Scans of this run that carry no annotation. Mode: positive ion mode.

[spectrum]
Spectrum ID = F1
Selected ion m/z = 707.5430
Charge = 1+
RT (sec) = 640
       M/Z  Intensity
  707.5405       1.00

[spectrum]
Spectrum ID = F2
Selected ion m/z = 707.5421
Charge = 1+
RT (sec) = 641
       M/Z  Intensity
  707.5403       1.00

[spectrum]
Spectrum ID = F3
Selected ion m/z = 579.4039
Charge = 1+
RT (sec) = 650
       M/Z  Intensity
  579.4055       1.00
  213.1627       0.40
  487.3543       0.39
  215.1784       0.35
  133.1004       0.33
  173.1315       0.33
  257.1883       0.32
  119.0847       0.28
  171.1160       0.27
   95.0852       0.26

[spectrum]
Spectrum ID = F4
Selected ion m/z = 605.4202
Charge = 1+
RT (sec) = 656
       M/Z  Intensity
  545.2527       1.00
  546.2559       0.33
  573.2474       0.22
  574.2507       0.08
  459.2165       0.05
  605.4184       0.05

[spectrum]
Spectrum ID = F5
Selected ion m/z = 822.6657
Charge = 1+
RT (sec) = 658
       M/Z  Intensity
  227.1995       1.00
  297.2773       0.97
  283.2620       0.21
  241.2150       0.14
  255.2307       0.13
  269.2464       0.08
  311.2929       0.07
  213.1837       0.05
  228.2030       0.04
  171.1371       0.03

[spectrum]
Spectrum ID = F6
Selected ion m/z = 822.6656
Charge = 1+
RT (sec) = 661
       M/Z  Intensity
  227.1996       1.00
  283.2620       0.69
  255.2308       0.50
  297.2775       0.40
  241.2152       0.33
  269.2462       0.23
  311.2933       0.17
  228.2029       0.11
  171.1370       0.10
  213.1844       0.06

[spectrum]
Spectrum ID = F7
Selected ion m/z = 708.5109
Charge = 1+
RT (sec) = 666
       M/Z  Intensity
  495.2635       1.00
  551.3259       0.80
  227.1995       0.50
  607.3871       0.23
  439.2006       0.11
  525.3019       0.04

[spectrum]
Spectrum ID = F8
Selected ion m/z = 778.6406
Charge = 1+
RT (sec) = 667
       M/Z  Intensity
  227.1995       1.00
  297.2774       0.82
  283.2617       0.49
  255.2307       0.37
  241.2150       0.22
  311.2930       0.20
  269.2462       0.13
   89.0591       0.04
  133.0851       0.03

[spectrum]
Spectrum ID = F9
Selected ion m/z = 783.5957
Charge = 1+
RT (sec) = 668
       M/Z  Intensity
  783.5914       1.00
  227.2000       0.01
  555.3821       0.01
  527.3502       0.01
  583.4080       0.01
  373.0216       0.01
  528.3584       0.01
  133.0853       0.01
  165.9153       0.01

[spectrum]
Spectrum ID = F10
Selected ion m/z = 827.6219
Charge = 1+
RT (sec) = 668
       M/Z  Intensity
  827.6178       1.00
  627.4329       0.02
  571.3751       0.02
  600.4133       0.01
  629.5497       0.01
  703.4126       0.01
  314.9974       0.01
  243.0917       0.01
  442.9790       0.01
  134.0859       0.01

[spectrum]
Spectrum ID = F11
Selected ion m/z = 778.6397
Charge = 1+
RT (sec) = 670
       M/Z  Intensity
  227.1994       1.00
  297.2773       0.71
  283.2617       0.65
  255.2305       0.52
  241.2150       0.28
  311.2927       0.26
  269.2460       0.20
  213.1839       0.08
   89.0591       0.04
  133.0857       0.04

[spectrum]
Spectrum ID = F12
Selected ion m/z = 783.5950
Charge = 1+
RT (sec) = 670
       M/Z  Intensity
  783.5913       1.00
  781.5767       0.04
  527.3529       0.01
  555.3817       0.01
  583.4130       0.01
  528.3517       0.01

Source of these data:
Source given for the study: environmental samples
Instrument: LTQ Orbitrap Elite
Material: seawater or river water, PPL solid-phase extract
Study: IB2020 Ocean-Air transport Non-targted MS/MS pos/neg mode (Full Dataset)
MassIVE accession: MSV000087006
